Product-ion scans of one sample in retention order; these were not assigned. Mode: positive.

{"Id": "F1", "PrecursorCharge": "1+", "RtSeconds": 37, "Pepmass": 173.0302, "msms": {"90.977": 2, "97.008": 3, "99.003": 10, "122.019": 60, "132.004": 15, "149.963": 2, "150.014": 100, "167.972": 1, "173.030": 2}}

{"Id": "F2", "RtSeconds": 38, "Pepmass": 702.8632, "msms": {"90.977": 35, "137.134": 1, "141.003": 1, "148.003": 1, "158.964": 46, "160.022": 1, "226.952": 100, "294.939": 5, "306.035": 1, "362.927": 18, "430.914": 6, "431.325": 2, "545.106": 2, "545.993": 1}}

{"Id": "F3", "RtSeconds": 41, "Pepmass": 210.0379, "msms": {"84.960": 100, "102.970": 22, "107.086": 3, "113.964": 3, "119.951": 3, "120.981": 12, "145.967": 3, "145.991": 3, "163.977": 9, "169.011": 22, "181.987": 3, "187.022": 96, "205.033": 15, "210.038": 3}}

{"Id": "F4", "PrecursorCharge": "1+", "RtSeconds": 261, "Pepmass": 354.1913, "msms": {"147.117": 27, "191.107": 16, "213.128": 18, "219.102": 19, "229.159": 17, "255.138": 26, "273.149": 39, "283.134": 17, "301.144": 52, "319.154": 97, "336.187": 21, "337.129": 17, "337.166": 100, "354.194": 74}}

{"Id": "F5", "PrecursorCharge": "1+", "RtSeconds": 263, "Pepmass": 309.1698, "msms": {"124.076": 41, "171.117": 38, "173.096": 39, "185.133": 46, "189.128": 53, "227.144": 39, "231.138": 54, "245.153": 46, "249.148": 49, "264.159": 37, "273.149": 82, "291.128": 61, "291.162": 100, "292.155": 71}}

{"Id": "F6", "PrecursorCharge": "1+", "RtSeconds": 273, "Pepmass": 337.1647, "msms": {"173.097": 18, "189.091": 16, "213.127": 21, "231.138": 24, "241.123": 17, "255.139": 21, "259.133": 48, "273.149": 34, "283.133": 16, "292.155": 19, "301.144": 42, "319.155": 69, "320.150": 33, "337.169": 100}}

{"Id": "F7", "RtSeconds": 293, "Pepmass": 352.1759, "msms": {"171.117": 11, "229.123": 12, "243.139": 12, "271.132": 23, "289.143": 21, "299.127": 21, "299.163": 17, "307.160": 19, "316.157": 14, "317.137": 61, "317.174": 24, "334.167": 30, "335.149": 100, "335.187": 13}}

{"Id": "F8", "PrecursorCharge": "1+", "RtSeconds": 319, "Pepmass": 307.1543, "msms": {"157.101": 18, "159.117": 19, "185.133": 16, "201.128": 27, "229.122": 29, "243.138": 36, "261.150": 25, "262.140": 18, "271.134": 27, "271.169": 20, "275.140": 22, "289.145": 60, "289.181": 25, "307.158": 100}}

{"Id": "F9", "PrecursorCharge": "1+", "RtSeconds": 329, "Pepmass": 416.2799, "msms": {"138.128": 5, "162.128": 3, "176.144": 2, "177.151": 4, "178.159": 2, "188.144": 4, "190.159": 20, "191.167": 2, "274.217": 18, "370.274": 2, "375.142": 4, "380.259": 4, "398.270": 37, "416.284": 100}}

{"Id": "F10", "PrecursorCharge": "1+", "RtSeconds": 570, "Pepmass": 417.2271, "msms": {"93.070": 16, "95.086": 28, "107.086": 22, "109.101": 19, "119.086": 21, "121.101": 27, "133.102": 21, "145.102": 17, "157.101": 25, "159.117": 17, "353.210": 19, "371.223": 22, "399.213": 31, "417.233": 100}}

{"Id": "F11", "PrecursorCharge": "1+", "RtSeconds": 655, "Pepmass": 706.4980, "msms": {"108.875": 3, "184.074": 15, "218.976": 4, "327.079": 12, "383.141": 34, "422.186": 4, "439.204": 63, "495.266": 100, "522.090": 4, "551.329": 59, "565.508": 11, "607.392": 54, "663.454": 38}}

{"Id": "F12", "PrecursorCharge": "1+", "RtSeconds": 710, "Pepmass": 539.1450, "msms": {"223.064": 35, "224.065": 24, "225.043": 25, "226.044": 19, "227.022": 5, "281.296": 17, "282.277": 66, "283.282": 100, "284.286": 21, "299.062": 51, "299.307": 17, "300.062": 58, "300.309": 17}}

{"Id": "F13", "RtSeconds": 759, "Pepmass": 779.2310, "msms": {"91.057": 100, "167.055": 30, "223.064": 32, "285.010": 27, "286.010": 24, "299.062": 54, "300.062": 42, "301.060": 35, "355.069": 44, "356.072": 43, "357.067": 55, "358.069": 25, "360.031": 29, "361.029": 31}}

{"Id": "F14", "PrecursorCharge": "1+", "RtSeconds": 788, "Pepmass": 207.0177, "msms": {"102.956": 1, "115.964": 100, "116.972": 8, "133.975": 44, "138.980": 2, "142.975": 1, "148.087": 2, "155.975": 2, "156.991": 12, "165.114": 3, "165.991": 7, "184.002": 15, "190.098": 2, "207.018": 2}}

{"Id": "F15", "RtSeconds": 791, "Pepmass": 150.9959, "msms": {"77.999": 15, "87.004": 100, "90.948": 2, "96.009": 5, "99.014": 5, "100.024": 2, "110.020": 21, "113.964": 56, "127.972": 1, "128.019": 4, "131.974": 30, "134.071": 1}}

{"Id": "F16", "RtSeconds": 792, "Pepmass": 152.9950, "msms": {"88.004": 18, "88.952": 18, "89.002": 100, "97.010": 10, "98.007": 49, "100.014": 35, "101.011": 15, "111.020": 8, "111.968": 81, "112.018": 52, "117.960": 30, "129.979": 38, "135.970": 17, "140.976": 13}}

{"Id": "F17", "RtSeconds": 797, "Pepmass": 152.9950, "msms": {"88.004": 16, "88.953": 25, "89.002": 95, "97.010": 10, "98.007": 55, "100.014": 38, "101.011": 12, "111.968": 100, "112.018": 39, "117.960": 30, "129.979": 49, "130.017": 9, "135.970": 13, "140.976": 11}}

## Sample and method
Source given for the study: environmental samples
Mass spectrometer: Q Exactive
Material: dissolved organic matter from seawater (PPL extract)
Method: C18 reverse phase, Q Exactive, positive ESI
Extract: solid phase extraction (PPL), methanol
Study: Lab ETNP 2017 and 2018
